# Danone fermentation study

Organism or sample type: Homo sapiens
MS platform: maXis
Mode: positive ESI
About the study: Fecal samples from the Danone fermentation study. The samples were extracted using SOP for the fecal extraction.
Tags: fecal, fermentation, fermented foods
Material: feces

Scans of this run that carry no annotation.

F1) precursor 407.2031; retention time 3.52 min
{88.0744, 83}|{125.0971, 122}|{133.0867, 80}|{148.1141, 88}|{164.0860, 91}|{165.0896, 88}|{198.0591, 122}|{213.1248, 97}|{236.1403, 77}|{249.1113, 166}|{251.1246, 229}|{293.1409, 130}|{301.0421, 77}|{309.1837, 83}|{323.1173, 88}|{405.1871, 337}|{405.2297, 124}|{407.2080, 1000}

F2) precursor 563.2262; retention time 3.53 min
{191.0023, 36}|{249.1110, 180}|{249.1483, 97}|{250.1131, 37}|{250.1535, 54}|{251.1227, 67}|{291.0610, 35}|{335.1816, 55}|{337.0398, 39}|{337.1040, 1000}|{338.1046, 166}|{339.1220, 66}|{367.1463, 35}|{371.6907, 34}|{409.2027, 49}|{411.1047, 34}|{561.2909, 35}|{561.3517, 38}

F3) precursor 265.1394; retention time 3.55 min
{80.9479, 68}|{81.0350, 51}|{85.0278, 114}|{96.0513, 66}|{107.0475, 55}|{121.0077, 53}|{126.0306, 48}|{139.0730, 73}|{144.9581, 59}|{191.1016, 62}|{197.0068, 53}|{207.0975, 79}|{225.0922, 51}|{234.0941, 75}|{241.0962, 51}|{243.0951, 119}|{249.1507, 207}|{265.1381, 1000}

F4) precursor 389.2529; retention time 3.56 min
{125.0950, 33}|{185.0826, 16}|{215.0744, 15}|{227.1252, 33}|{228.1249, 17}|{245.1403, 30}|{246.1593, 15}|{249.0606, 14}|{287.0673, 17}|{319.0912, 26}|{351.1278, 16}|{354.2067, 21}|{369.0918, 20}|{369.1327, 30}|{373.1870, 29}|{387.0231, 14}|{387.1477, 43}|{389.2515, 1000}

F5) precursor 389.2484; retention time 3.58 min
{99.0453, 19}|{99.0796, 20}|{121.1055, 27}|{126.0977, 20}|{149.0711, 23}|{177.0063, 26}|{199.1482, 20}|{216.0660, 24}|{217.0821, 28}|{227.1323, 36}|{238.1669, 22}|{245.1407, 21}|{260.1730, 24}|{272.1183, 22}|{285.0572, 24}|{344.6993, 24}|{387.2339, 99}|{389.2513, 1000}

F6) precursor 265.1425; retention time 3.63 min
{92.0566, 69}|{99.0427, 65}|{105.0361, 69}|{131.0873, 85}|{132.0452, 85}|{153.0393, 69}|{165.1319, 72}|{171.0579, 157}|{178.1307, 82}|{187.1057, 72}|{202.0034, 72}|{208.1432, 82}|{213.1266, 88}|{215.0235, 78}|{223.1593, 85}|{231.1186, 78}|{252.0809, 85}|{265.1409, 1000}

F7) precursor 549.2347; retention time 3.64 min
{95.0492, 68}|{105.0306, 113}|{181.0507, 46}|{191.0653, 55}|{232.1090, 48}|{233.0777, 207}|{234.0821, 56}|{247.1303, 153}|{249.1188, 49}|{251.1316, 60}|{265.1447, 520}|{267.0891, 146}|{283.1515, 49}|{337.1052, 1000}|{338.1064, 292}|{445.1501, 53}|{504.2520, 51}|{526.9937, 58}

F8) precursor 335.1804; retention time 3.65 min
{85.1003, 17}|{89.0579, 19}|{121.0666, 20}|{149.0635, 41}|{150.0638, 46}|{151.1065, 24}|{178.0346, 17}|{183.0005, 23}|{191.1053, 21}|{193.0839, 17}|{221.0622, 21}|{224.0976, 28}|{228.0779, 27}|{232.0868, 20}|{244.0939, 20}|{285.0587, 20}|{333.1745, 50}|{335.1828, 1000}

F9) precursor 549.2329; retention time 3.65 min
{131.0064, 40}|{153.0593, 42}|{193.0846, 68}|{233.0798, 143}|{234.0782, 43}|{247.1391, 42}|{249.0808, 59}|{250.9788, 38}|{263.1228, 49}|{265.1449, 163}|{267.0835, 68}|{273.1686, 37}|{308.1517, 44}|{337.0605, 60}|{337.1071, 1000}|{338.1059, 175}|{339.1078, 62}|{498.2038, 36}

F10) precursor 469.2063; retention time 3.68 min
{146.0683, 65}|{183.0683, 74}|{195.1074, 151}|{199.0591, 88}|{211.0962, 122}|{223.1349, 74}|{261.1086, 88}|{290.1468, 74}|{309.1312, 74}|{319.0871, 77}|{351.1874, 99}|{389.1447, 74}|{411.1181, 77}|{432.0233, 72}|{467.1844, 110}|{467.2256, 194}|{467.2546, 171}|{469.2047, 1000}

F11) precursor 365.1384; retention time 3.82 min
{99.0413, 30}|{141.1013, 25}|{149.1356, 16}|{158.0971, 18}|{165.1264, 16}|{167.0234, 19}|{181.1234, 16}|{211.0954, 19}|{243.0882, 34}|{254.1154, 24}|{276.2227, 25}|{287.1208, 17}|{291.0917, 16}|{297.0747, 16}|{349.2427, 18}|{363.1748, 23}|{363.2157, 35}|{365.1356, 1000}

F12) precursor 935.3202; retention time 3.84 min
{203.1161, 53}|{222.0064, 62}|{297.1236, 688}|{298.1423, 70}|{301.1844, 54}|{369.1730, 82}|{389.1874, 93}|{485.1219, 50}|{516.3552, 54}|{531.1315, 53}|{540.6875, 67}|{583.2569, 1000}|{584.2584, 415}|{585.2587, 136}|{727.2188, 95}|{759.2935, 152}|{761.2875, 69}|{935.3228, 425}

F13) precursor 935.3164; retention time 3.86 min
{147.0826, 104}|{149.0583, 117}|{225.1001, 98}|{297.1285, 272}|{298.1238, 133}|{299.1367, 199}|{326.0822, 108}|{339.1350, 168}|{351.0801, 98}|{357.1334, 98}|{528.0102, 108}|{571.1409, 101}|{583.2581, 1000}|{584.2535, 294}|{759.2892, 411}|{760.2962, 326}|{909.8864, 104}|{935.3210, 544}

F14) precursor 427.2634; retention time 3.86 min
{95.0847, 88}|{105.0323, 88}|{175.1130, 83}|{191.1093, 98}|{208.9982, 96}|{236.0958, 74}|{239.1602, 113}|{251.1358, 103}|{316.1512, 76}|{316.9805, 78}|{337.1003, 76}|{383.1922, 83}|{389.2403, 76}|{392.0788, 88}|{395.2466, 83}|{409.2272, 130}|{425.2253, 154}|{427.2673, 1000}

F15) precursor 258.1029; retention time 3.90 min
{99.0808, 162}|{115.9787, 96}|{121.0279, 112}|{152.1158, 167}|{160.9931, 112}|{163.0760, 792}|{164.0773, 183}|{169.0335, 167}|{170.9980, 142}|{173.0427, 147}|{179.1454, 162}|{200.9980, 107}|{215.0312, 157}|{240.0445, 137}|{240.1115, 132}|{240.1309, 157}|{243.1156, 122}|{258.1014, 1000}

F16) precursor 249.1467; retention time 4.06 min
{87.0469, 39}|{95.0854, 68}|{109.1029, 37}|{120.9870, 57}|{145.0986, 61}|{149.0578, 42}|{176.1164, 53}|{188.0847, 101}|{193.0876, 66}|{205.0354, 39}|{207.1378, 66}|{215.0187, 48}|{218.1774, 44}|{249.1483, 1000}

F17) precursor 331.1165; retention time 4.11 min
{99.0816, 40}|{105.0351, 66}|{137.0946, 46}|{142.0932, 47}|{143.0987, 40}|{149.0613, 1000}|{150.0602, 40}|{163.1108, 43}|{171.1140, 44}|{235.2080, 44}|{273.2006, 48}|{274.1644, 42}|{297.1701, 65}|{311.1264, 46}|{314.0551, 48}|{323.2044, 59}|{329.2966, 51}|{331.1174, 552}

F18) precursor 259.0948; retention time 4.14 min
{115.0823, 49}|{137.0547, 43}|{141.0706, 39}|{142.0923, 26}|{145.1025, 35}|{151.1472, 33}|{153.0580, 27}|{166.0482, 47}|{209.0174, 66}|{213.9824, 27}|{228.0594, 39}|{235.1027, 38}|{238.1918, 33}|{240.9054, 34}|{247.1523, 48}|{254.0613, 22}|{259.0956, 1000}

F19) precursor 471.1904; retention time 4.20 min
{171.0316, 38}|{171.0926, 32}|{209.0451, 36}|{227.0600, 136}|{227.1272, 69}|{241.0724, 31}|{245.0697, 361}|{246.0721, 32}|{261.1108, 81}|{263.0803, 182}|{301.0975, 111}|{311.7949, 33}|{319.1074, 59}|{320.1048, 35}|{455.2253, 60}|{469.2469, 65}|{469.2745, 59}|{471.1914, 1000}

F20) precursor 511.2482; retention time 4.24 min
{163.0144, 102}|{172.0052, 96}|{181.1085, 96}|{233.0773, 94}|{265.1373, 137}|{267.0529, 85}|{291.2014, 96}|{301.1894, 117}|{307.0826, 91}|{323.1417, 85}|{371.1723, 99}|{376.1984, 94}|{393.1735, 146}|{413.2363, 102}|{468.2050, 105}|{508.2950, 94}|{509.2323, 254}|{511.2508, 1000}

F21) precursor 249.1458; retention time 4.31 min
{135.1183, 49}|{141.0912, 65}|{177.0879, 84}|{190.0829, 40}|{207.2008, 56}|{213.0197, 56}|{215.0187, 72}|{215.1725, 84}|{220.1048, 65}|{237.1003, 74}|{239.1196, 74}|{245.0688, 44}|{247.1308, 44}|{249.1460, 1000}

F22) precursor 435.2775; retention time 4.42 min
{83.0481, 97}|{135.0805, 125}|{187.1453, 91}|{225.1073, 91}|{228.0567, 88}|{257.1417, 80}|{265.1236, 119}|{297.2125, 80}|{300.2395, 82}|{315.1433, 85}|{317.1524, 91}|{320.1403, 82}|{340.7701, 82}|{389.0042, 91}|{397.4603, 80}|{433.2167, 395}|{433.2555, 145}|{435.2719, 1000}

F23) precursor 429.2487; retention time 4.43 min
{83.0883, 107}|{97.0320, 129}|{116.0033, 91}|{125.0952, 160}|{150.0644, 100}|{163.0753, 94}|{163.1521, 116}|{185.1179, 163}|{189.1150, 172}|{203.1246, 113}|{204.1312, 172}|{241.1441, 100}|{253.1491, 100}|{343.1102, 125}|{382.0874, 97}|{412.2422, 125}|{427.2363, 122}|{429.2531, 1000}

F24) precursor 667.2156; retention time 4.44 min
{337.1037, 436}|{338.1088, 168}|{351.1881, 37}|{353.0327, 46}|{353.0996, 1000}|{354.1068, 303}|{365.1360, 42}|{542.1562, 40}

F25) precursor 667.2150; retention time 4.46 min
{337.1041, 437}|{338.1109, 99}|{351.1846, 43}|{353.0997, 1000}|{354.1024, 139}|{665.3795, 32}

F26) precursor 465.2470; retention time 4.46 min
{121.1022, 63}|{126.0590, 61}|{193.1221, 76}|{195.0814, 72}|{207.1008, 67}|{221.0873, 61}|{269.1800, 65}|{293.2098, 83}|{295.1793, 85}|{305.1270, 63}|{309.1585, 59}|{313.0650, 59}|{395.1777, 59}|{410.0375, 74}|{411.2458, 65}|{457.0344, 117}|{463.2352, 113}|{465.2441, 1000}

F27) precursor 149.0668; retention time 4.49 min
{88.9551, 130}|{105.0323, 1000}|{135.1050, 112}

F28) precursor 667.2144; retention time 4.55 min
{169.0942, 109}|{217.1288, 87}|{311.1458, 87}|{335.1868, 220}|{336.1484, 87}|{336.1865, 170}|{337.0139, 95}|{337.1061, 1000}|{337.1716, 80}|{338.1140, 210}|{349.2045, 92}|{353.0995, 903}|{353.2291, 203}|{354.1015, 260}|{403.2370, 95}|{510.7393, 78}|{589.0507, 87}|{608.1785, 95}

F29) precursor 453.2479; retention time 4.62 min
{95.0852, 69}|{125.0194, 67}|{140.0686, 67}|{163.1136, 67}|{183.1076, 92}|{195.1160, 74}|{227.1239, 82}|{251.1256, 79}|{318.1631, 69}|{337.0987, 77}|{343.2351, 108}|{394.2136, 79}|{397.9641, 85}|{400.1704, 90}|{432.2367, 108}|{433.0589, 64}|{451.2701, 131}|{453.2491, 1000}

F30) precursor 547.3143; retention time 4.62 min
{157.0210, 81}|{213.1132, 79}|{233.0779, 141}|{267.1499, 90}|{323.1808, 104}|{335.1512, 93}|{335.1787, 86}|{337.1056, 1000}|{338.1061, 328}|{340.1176, 106}|{341.1990, 115}|{360.8511, 112}|{388.2056, 112}|{402.2212, 81}|{511.2897, 139}|{529.3059, 253}|{545.2578, 81}|{545.3464, 88}

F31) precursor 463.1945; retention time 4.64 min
{97.0652, 95}|{139.0769, 193}|{151.1130, 95}|{198.0672, 122}|{229.0915, 156}|{233.0794, 193}|{251.1674, 162}|{261.1161, 104}|{319.0549, 107}|{352.0935, 98}|{364.2138, 98}|{376.6649, 116}|{409.3019, 101}|{443.2725, 104}|{446.1869, 116}|{461.2121, 125}|{461.2514, 122}|{463.1922, 1000}

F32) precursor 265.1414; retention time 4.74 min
{107.0744, 56}|{150.0252, 86}|{151.0755, 80}|{163.9853, 71}|{171.0537, 109}|{198.0394, 62}|{205.1426, 68}|{207.1305, 65}|{217.0685, 53}|{235.1971, 47}|{237.1554, 65}|{239.2014, 71}|{241.9765, 65}|{249.1118, 47}|{263.2417, 124}|{265.1411, 1000}

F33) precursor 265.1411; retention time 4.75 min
{95.0761, 39}|{99.0789, 37}|{109.0658, 58}|{125.0520, 65}|{131.0873, 51}|{148.0546, 48}|{154.9527, 51}|{165.0100, 51}|{178.9396, 31}|{190.9607, 39}|{201.1583, 39}|{208.0836, 43}|{237.1023, 44}|{247.1642, 36}|{255.9664, 56}|{263.1643, 48}|{265.1415, 1000}

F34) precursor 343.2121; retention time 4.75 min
{99.0813, 60}|{105.0348, 194}|{109.1020, 41}|{127.1139, 37}|{143.1042, 35}|{163.0766, 1000}|{165.0879, 37}|{177.0518, 44}|{192.0370, 100}|{201.1165, 41}|{215.1470, 37}|{225.1296, 41}|{227.1304, 35}|{234.0388, 40}|{285.0887, 43}|{297.1531, 44}|{341.2259, 60}|{343.2119, 161}

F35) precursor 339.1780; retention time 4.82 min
{337.1051, 1000}|{337.2048, 31}|{337.2334, 40}|{339.1783, 115}

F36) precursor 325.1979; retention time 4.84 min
{97.9935, 125}|{99.0480, 100}|{141.0503, 83}|{145.1038, 74}|{187.0699, 85}|{193.1252, 77}|{203.1264, 114}|{205.0856, 83}|{222.0733, 83}|{236.0359, 77}|{243.0555, 94}|{245.0736, 94}|{265.1360, 91}|{290.1820, 97}|{314.1569, 83}|{323.1460, 88}|{323.1818, 114}|{325.1990, 1000}

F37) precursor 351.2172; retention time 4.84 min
{105.0362, 510}|{134.0967, 529}|{151.1116, 980}|{177.0905, 569}|{192.8860, 451}|{211.0695, 588}|{235.0971, 549}|{266.9824, 431}|{276.9790, 843}|{279.9206, 549}|{291.1158, 451}|{291.2148, 647}|{292.1908, 529}|{294.0078, 490}|{309.1430, 569}|{348.9865, 529}|{349.1680, 1000}|{349.2016, 980}

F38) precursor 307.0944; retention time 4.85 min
{75.0443, 40}|{127.1094, 42}|{155.0619, 55}|{166.0792, 49}|{176.9120, 45}|{207.0168, 40}|{227.0635, 73}|{235.1122, 42}|{236.1004, 42}|{261.9001, 67}|{262.1835, 42}|{263.0905, 84}|{269.0672, 76}|{283.0797, 51}|{295.1216, 51}|{305.1711, 164}|{305.2083, 47}|{307.0965, 1000}

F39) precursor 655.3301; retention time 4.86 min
{119.0509, 55}|{265.1605, 49}|{337.1039, 991}|{338.1114, 1000}|{339.1190, 139}|{341.1158, 73}|{345.1625, 50}|{366.1569, 53}|{452.8365, 56}|{593.3336, 52}|{594.5728, 49}|{609.5746, 53}|{638.3121, 50}|{648.8941, 50}|{653.2759, 52}|{653.3319, 116}|{653.3696, 88}|{655.3342, 403}

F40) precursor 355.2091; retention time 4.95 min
{79.0195, 48}|{147.0770, 40}|{177.1263, 56}|{183.1150, 35}|{191.1057, 40}|{198.1550, 40}|{199.0184, 35}|{209.0800, 69}|{210.0884, 51}|{211.1027, 48}|{277.1594, 43}|{308.8901, 37}|{313.1404, 35}|{335.1871, 53}|{335.2708, 51}|{340.8484, 54}|{353.1943, 51}|{355.2097, 1000}

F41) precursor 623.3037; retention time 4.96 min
{142.9415, 71}|{209.0819, 167}|{211.0899, 103}|{289.0945, 78}|{296.2401, 80}|{337.0966, 174}|{379.0721, 78}|{381.2299, 71}|{387.2484, 78}|{435.1958, 92}|{437.1967, 76}|{451.2989, 76}|{533.0543, 71}|{559.0524, 115}|{561.3488, 78}|{621.3224, 255}|{621.4196, 954}|{623.3057, 1000}

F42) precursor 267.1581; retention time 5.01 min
{95.0863, 74}|{119.0821, 100}|{129.0934, 67}|{145.0412, 87}|{149.0986, 57}|{155.9809, 104}|{162.0902, 90}|{177.1581, 80}|{182.0809, 110}|{198.9987, 80}|{201.0508, 110}|{202.1012, 77}|{238.1652, 67}|{244.1126, 80}|{265.1230, 74}|{267.1585, 1000}

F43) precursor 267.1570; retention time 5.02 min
{105.0362, 63}|{110.1048, 96}|{146.0743, 71}|{165.0710, 58}|{168.0612, 63}|{185.1539, 51}|{191.1412, 73}|{207.1037, 116}|{208.1360, 71}|{215.0266, 71}|{219.1015, 66}|{220.0596, 56}|{225.0439, 114}|{233.1535, 63}|{234.0542, 63}|{234.9151, 58}|{249.1850, 66}|{267.1582, 1000}

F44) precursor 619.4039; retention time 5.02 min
{190.1121, 110}|{221.0793, 106}|{223.1307, 110}|{227.1323, 158}|{233.0789, 154}|{245.1390, 106}|{305.1741, 147}|{331.1099, 110}|{337.1068, 380}|{365.1314, 185}|{411.2313, 106}|{412.2326, 123}|{429.2288, 199}|{474.0782, 116}|{585.3215, 127}|{601.3098, 120}|{617.2831, 140}|{619.3975, 1000}

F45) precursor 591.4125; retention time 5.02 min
{99.0841, 88}|{164.9214, 85}|{277.1759, 116}|{292.8619, 96}|{337.1031, 249}|{338.1125, 186}|{413.3357, 116}|{455.2884, 104}|{483.1758, 99}|{486.2093, 167}|{505.2596, 85}|{540.3431, 88}|{540.3986, 85}|{553.4474, 130}|{589.3011, 189}|{589.3463, 141}|{589.3909, 263}|{591.4127, 1000}

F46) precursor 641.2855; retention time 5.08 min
{102.0696, 60}|{227.0612, 90}|{227.1273, 265}|{245.0687, 230}|{263.0807, 380}|{299.2007, 71}|{301.0966, 79}|{324.1272, 62}|{324.1492, 121}|{337.1140, 265}|{338.1003, 71}|{352.2361, 71}|{453.1821, 382}|{454.1815, 77}|{471.1891, 79}|{638.3518, 101}|{639.3510, 148}|{641.2878, 1000}

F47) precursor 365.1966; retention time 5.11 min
{111.0463, 110}|{137.1326, 123}|{156.9158, 140}|{165.9828, 114}|{177.1075, 140}|{181.0742, 110}|{209.1661, 132}|{217.0707, 123}|{239.0515, 132}|{249.1534, 118}|{268.1114, 149}|{278.1111, 105}|{328.2723, 110}|{329.2316, 105}|{332.6763, 149}|{343.1562, 171}|{346.2351, 101}|{365.1937, 1000}

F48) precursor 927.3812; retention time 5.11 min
{205.1052, 95}|{229.9172, 104}|{305.1940, 123}|{441.0084, 108}|{476.7949, 95}|{543.9547, 114}|{551.2345, 98}|{627.2993, 98}|{666.3298, 123}|{770.9959, 142}|{790.9881, 152}|{807.3490, 101}|{823.7442, 104}|{831.6370, 111}|{867.3635, 285}|{923.0109, 968}|{924.0306, 139}|{927.3848, 1000}

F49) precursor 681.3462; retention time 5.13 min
{330.8745, 39}|{337.1023, 638}|{338.1051, 98}|{341.2075, 41}|{365.1357, 1000}|{365.1964, 69}|{365.2401, 69}|{366.1377, 264}|{366.2372, 39}|{368.3729, 38}|{382.1378, 59}|{413.1467, 37}|{550.3467, 55}|{564.0031, 37}|{678.4476, 67}|{679.3326, 45}|{679.4608, 239}|{681.3461, 403}

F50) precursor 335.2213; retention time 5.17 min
{99.1205, 26}|{149.0545, 57}|{163.1153, 30}|{177.1596, 35}|{192.1466, 32}|{205.0895, 30}|{233.0282, 43}|{237.2100, 32}|{249.1046, 27}|{276.1297, 37}|{278.1473, 30}|{291.1901, 30}|{292.9626, 30}|{301.1486, 42}|{314.1127, 35}|{333.1767, 82}|{333.1995, 124}|{335.2189, 1000}

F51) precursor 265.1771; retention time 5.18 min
{95.0887, 69}|{119.0881, 87}|{155.1078, 50}|{169.0082, 62}|{172.0806, 84}|{177.9543, 62}|{195.9638, 81}|{218.1538, 78}|{231.1467, 50}|{246.1885, 65}|{255.1937, 53}|{265.1790, 1000}

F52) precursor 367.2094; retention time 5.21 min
{365.1355, 1000}|{365.1970, 95}|{365.2305, 217}|{367.2078, 217}

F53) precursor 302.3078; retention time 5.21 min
{98.9827, 84}|{99.0774, 177}|{102.0702, 93}|{106.0901, 78}|{144.9751, 96}|{179.1851, 66}|{185.1160, 93}|{192.1710, 63}|{223.1216, 96}|{227.0933, 114}|{235.1747, 66}|{237.0871, 93}|{253.1770, 99}|{265.2105, 108}|{266.2323, 72}|{283.2427, 87}|{300.3017, 96}|{302.3116, 1000}

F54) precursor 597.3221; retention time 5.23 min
{83.0818, 59}|{110.1079, 67}|{117.0892, 74}|{139.0770, 54}|{245.1375, 78}|{285.0807, 61}|{337.0967, 109}|{343.1347, 59}|{350.0739, 70}|{372.1243, 63}|{408.2131, 65}|{432.1805, 76}|{499.3542, 107}|{577.3827, 59}|{594.3307, 91}|{595.3085, 406}|{595.3561, 200}|{597.3237, 1000}

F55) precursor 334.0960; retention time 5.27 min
{105.0337, 133}|{149.0595, 1000}|{150.0630, 134}|{197.0128, 33}|{215.0232, 42}|{334.0966, 204}

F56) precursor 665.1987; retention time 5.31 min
{337.1042, 1000}|{338.1107, 197}|{351.0800, 56}|{351.1180, 115}|{351.2007, 33}|{353.0789, 127}|{373.2195, 36}

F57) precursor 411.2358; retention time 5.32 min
{97.1004, 67}|{135.1230, 77}|{149.0645, 98}|{174.9816, 64}|{175.0954, 90}|{201.1483, 131}|{211.0970, 267}|{212.9810, 69}|{235.0929, 67}|{239.0046, 87}|{267.0224, 77}|{267.1299, 118}|{272.1831, 82}|{273.2222, 87}|{316.1281, 77}|{409.2539, 146}|{409.3414, 98}|{411.2340, 1000}

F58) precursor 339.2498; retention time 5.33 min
{337.1046, 1000}|{339.2513, 102}

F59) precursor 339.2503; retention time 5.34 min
{337.1045, 1000}|{339.2506, 161}

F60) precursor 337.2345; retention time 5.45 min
{335.2059, 30}|{337.2343, 1000}
